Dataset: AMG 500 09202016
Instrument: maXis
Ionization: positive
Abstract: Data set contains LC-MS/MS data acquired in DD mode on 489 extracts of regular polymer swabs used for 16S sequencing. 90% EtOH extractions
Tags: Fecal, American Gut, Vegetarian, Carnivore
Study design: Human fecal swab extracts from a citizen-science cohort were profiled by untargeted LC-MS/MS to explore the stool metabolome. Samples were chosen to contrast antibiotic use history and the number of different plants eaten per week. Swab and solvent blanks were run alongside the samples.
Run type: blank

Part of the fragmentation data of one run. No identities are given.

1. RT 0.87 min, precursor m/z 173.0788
≤ 10 % at m/z 84.960 89.942 131.951 132.005 136.931 140.951 144.007 146.997 148.976 155.971 167.969.
10–40 % at m/z 102.969 129.038 131.928 149.941 150.015.
> 40 % at m/z 173.080.

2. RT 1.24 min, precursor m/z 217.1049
≤ 10 % at m/z 94.901 135.926 157.086 170.982 175.962.
10–40 % at m/z 135.902 165.011 176.926.
> 40 % at m/z 217.104.

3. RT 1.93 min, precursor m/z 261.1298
≤ 10 % at m/z 155.040 223.902 236.003 236.938 237.944 255.916 259.117.
10–40 % at m/z 219.931.
> 40 % at m/z 261.128.

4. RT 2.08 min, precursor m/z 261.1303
≤ 10 % at m/z 162.901 208.880 236.005 236.881 238.881.
> 40 % at m/z 261.134.

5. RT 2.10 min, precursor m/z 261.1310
≤ 10 % at m/z 118.923 143.967 178.935 180.978 189.093 197.009 228.898 237.941 259.124.
10–40 % at m/z 172.000 228.955 254.957.
> 40 % at m/z 261.133.

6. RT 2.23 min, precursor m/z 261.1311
≤ 10 % at m/z 204.837.
10–40 % at m/z 239.908.
> 40 % at m/z 261.133.

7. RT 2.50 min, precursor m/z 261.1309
≤ 10 % at m/z 119.088 259.111.
10–40 % at m/z 83.085 95.084 154.977 235.060 258.188.
> 40 % at m/z 261.128.

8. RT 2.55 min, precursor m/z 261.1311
≤ 10 % at m/z 171.137 205.159 207.143 209.024 231.251 235.110 236.944 236.972.
10–40 % at m/z 221.021 259.162.
> 40 % at m/z 261.129.

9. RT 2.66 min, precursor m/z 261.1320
≤ 10 % at m/z 133.083 206.918 255.921.
10–40 % at m/z 87.045 93.075.
> 40 % at m/z 261.132.

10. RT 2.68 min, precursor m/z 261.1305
≤ 10 % at m/z 240.081.
10–40 % at m/z 190.868 247.060 259.124.
> 40 % at m/z 261.132.

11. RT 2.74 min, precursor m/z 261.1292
≤ 10 % at m/z 151.122 259.106.
10–40 % at m/z 146.071 189.040 225.095.
> 40 % at m/z 261.129.

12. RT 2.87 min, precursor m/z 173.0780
≤ 10 % at m/z 161.031.
10–40 % at m/z 90.902 109.103 149.942 150.011 169.948.
> 40 % at m/z 173.080.

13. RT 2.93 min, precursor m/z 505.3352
≤ 10 % at m/z 176.141 189.000 191.020 207.051 211.972 218.039 228.910 249.110 359.174 374.120 377.894 411.793 414.984 478.800 481.727 498.232.
10–40 % at m/z 503.330.
> 40 % at m/z 505.337.

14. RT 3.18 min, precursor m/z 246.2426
≤ 10 % at m/z 88.076 102.092 124.086 169.049 184.207 186.096 199.132 228.232.
10–40 % at m/z 236.271.
> 40 % at m/z 246.240.

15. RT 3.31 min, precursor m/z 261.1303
≤ 10 % at m/z 97.099 191.031 213.962 239.913.
10–40 % at m/z 217.993.
> 40 % at m/z 261.131.

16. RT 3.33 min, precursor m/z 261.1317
≤ 10 % at m/z 80.941 83.022 97.856 140.107 151.089 226.196 259.108.
> 40 % at m/z 261.134.

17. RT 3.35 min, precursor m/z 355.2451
≤ 10 % at m/z 137.041 236.015 328.865 331.811 337.205 353.221.
10–40 % at m/z 99.057 278.919 353.261.
> 40 % at m/z 355.249.

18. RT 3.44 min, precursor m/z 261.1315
10–40 % at m/z 185.957 210.928 259.112.
> 40 % at m/z 261.129.

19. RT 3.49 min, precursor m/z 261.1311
≤ 10 % at m/z 89.039 236.878 245.079 254.956.
> 40 % at m/z 261.130.

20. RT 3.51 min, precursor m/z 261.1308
≤ 10 % at m/z 85.017 104.107 107.083 181.925 253.911 259.110.
10–40 % at m/z 213.144.
> 40 % at m/z 261.130.

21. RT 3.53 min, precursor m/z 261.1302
≤ 10 % at m/z 98.108 129.052 187.091 192.101 244.163.
10–40 % at m/z 210.884 259.121.
> 40 % at m/z 261.130.

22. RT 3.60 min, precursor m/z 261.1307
≤ 10 % at m/z 212.943 237.891 242.247.
10–40 % at m/z 194.997.
> 40 % at m/z 261.130.

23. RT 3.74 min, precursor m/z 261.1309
≤ 10 % at m/z 106.084 133.103 226.896 238.883.
10–40 % at m/z 205.945.
> 40 % at m/z 261.130.

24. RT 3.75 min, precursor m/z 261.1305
≤ 10 % at m/z 236.896 254.962.
10–40 % at m/z 146.911 197.039 243.918.
> 40 % at m/z 261.133.

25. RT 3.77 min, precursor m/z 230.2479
≤ 10 % at m/z 123.079.
10–40 % at m/z 163.938.
> 40 % at m/z 230.245.

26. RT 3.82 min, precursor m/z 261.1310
≤ 10 % at m/z 190.019 201.937 259.117.
10–40 % at m/z 201.160 228.144.
> 40 % at m/z 261.127.

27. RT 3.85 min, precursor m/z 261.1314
10–40 % at m/z 116.971 159.075 213.879 249.913 259.118.
> 40 % at m/z 261.132.

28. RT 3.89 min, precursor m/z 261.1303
≤ 10 % at m/z 110.026 147.100 237.857 246.900.
10–40 % at m/z 259.117.
> 40 % at m/z 261.128.

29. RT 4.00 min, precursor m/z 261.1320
≤ 10 % at m/z 156.894 186.125.
> 40 % at m/z 261.130.

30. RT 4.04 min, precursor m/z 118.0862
10–40 % at m/z 116.973 117.138 117.957.
> 40 % at m/z 118.086.

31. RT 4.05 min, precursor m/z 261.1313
≤ 10 % at m/z 175.115 244.174.
10–40 % at m/z 153.132 213.976 216.029 225.896 245.936.
> 40 % at m/z 261.128.

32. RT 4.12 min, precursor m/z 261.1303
10–40 % at m/z 127.077 200.211 206.925 226.180 226.277 233.904 255.904 259.123.
> 40 % at m/z 261.129.

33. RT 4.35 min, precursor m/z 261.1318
≤ 10 % at m/z 83.085 133.104 170.939 235.894 259.115.
10–40 % at m/z 106.051 159.122 210.902 224.153.
> 40 % at m/z 261.131.

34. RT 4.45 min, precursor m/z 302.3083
≤ 10 % at m/z 85.105 177.115 230.251 253.272 277.903 283.260 285.913 294.146.
> 40 % at m/z 302.306.

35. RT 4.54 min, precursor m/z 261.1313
≤ 10 % at m/z 128.908 128.933 130.047 259.276.
10–40 % at m/z 175.028.
> 40 % at m/z 261.130.

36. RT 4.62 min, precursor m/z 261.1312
10–40 % at m/z 113.058 143.046 204.910 255.906.
> 40 % at m/z 261.133.

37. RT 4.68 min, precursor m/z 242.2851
≤ 10 % at m/z 121.103 184.203 203.021 236.877.
10–40 % at m/z 85.100.
> 40 % at m/z 242.288.

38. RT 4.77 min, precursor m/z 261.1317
≤ 10 % at m/z 219.888 224.881 259.111.
> 40 % at m/z 261.133.

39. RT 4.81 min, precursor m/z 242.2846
≤ 10 % at m/z 99.116 137.091 238.911.
10–40 % at m/z 85.103 199.929 225.900.
> 40 % at m/z 242.287.

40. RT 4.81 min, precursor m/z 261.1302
10–40 % at m/z 198.185 199.166 259.109.
> 40 % at m/z 261.128.

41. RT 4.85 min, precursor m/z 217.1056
≤ 10 % at m/z 152.951 198.199 201.045.
> 40 % at m/z 217.108.

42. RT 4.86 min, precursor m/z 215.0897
≤ 10 % at m/z 197.151 201.924.
10–40 % at m/z 111.082 209.944 213.140.
> 40 % at m/z 215.089.

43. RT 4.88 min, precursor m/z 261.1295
≤ 10 % at m/z 115.964 249.894.
> 40 % at m/z 261.131.

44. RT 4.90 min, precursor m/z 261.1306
> 40 % at m/z 93.073 220.861 259.059 259.113 259.249.

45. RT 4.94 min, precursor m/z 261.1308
≤ 10 % at m/z 132.092 226.887.
10–40 % at m/z 259.114.
> 40 % at m/z 261.131.

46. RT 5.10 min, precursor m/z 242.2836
≤ 10 % at m/z 184.893.
10–40 % at m/z 85.101 123.117 156.975.
> 40 % at m/z 242.282.

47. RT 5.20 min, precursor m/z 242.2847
≤ 10 % at m/z 87.960 111.117 118.976 171.795 172.840 202.136.
10–40 % at m/z 209.857.
> 40 % at m/z 242.286.

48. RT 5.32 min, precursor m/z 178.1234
10–40 % at m/z 91.055.
> 40 % at m/z 178.125.

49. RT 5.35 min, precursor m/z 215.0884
≤ 10 % at m/z 104.386.
> 40 % at m/z 215.090.

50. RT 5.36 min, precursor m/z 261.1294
≤ 10 % at m/z 228.893 259.113.
10–40 % at m/z 84.055.
> 40 % at m/z 261.133.

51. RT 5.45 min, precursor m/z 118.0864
10–40 % at m/z 94.949.
> 40 % at m/z 118.086.

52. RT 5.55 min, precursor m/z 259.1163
≤ 10 % at m/z 157.098 210.900 239.044.
10–40 % at m/z 104.111 230.098.
> 40 % at m/z 259.115.

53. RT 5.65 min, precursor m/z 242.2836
≤ 10 % at m/z 85.095 107.090.
> 40 % at m/z 242.281.

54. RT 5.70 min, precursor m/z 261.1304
10–40 % at m/z 242.119.
> 40 % at m/z 261.132.

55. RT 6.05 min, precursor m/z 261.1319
> 40 % at m/z 88.076 143.082.

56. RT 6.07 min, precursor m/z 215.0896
≤ 10 % at m/z 87.004.
> 40 % at m/z 215.087.

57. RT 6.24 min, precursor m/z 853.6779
≤ 10 % at m/z 149.131 185.121 194.992 283.264 284.275 284.813 287.042 299.261 311.285 312.300 313.287 320.916 368.982 493.812 598.400 807.996 849.711.
> 40 % at m/z 853.674.

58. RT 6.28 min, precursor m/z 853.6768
≤ 10 % at m/z 252.799 283.260 284.274 311.293 312.300 596.160 598.444 704.564 758.476 796.208 807.992 812.628 846.955 849.726 850.054 850.719 851.562.
> 40 % at m/z 853.677.

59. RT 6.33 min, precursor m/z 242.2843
10–40 % at m/z 85.106.
> 40 % at m/z 242.283.

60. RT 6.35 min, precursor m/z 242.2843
≤ 10 % at m/z 133.156 151.082 156.175 163.148.
10–40 % at m/z 131.080 148.991.
> 40 % at m/z 242.287.
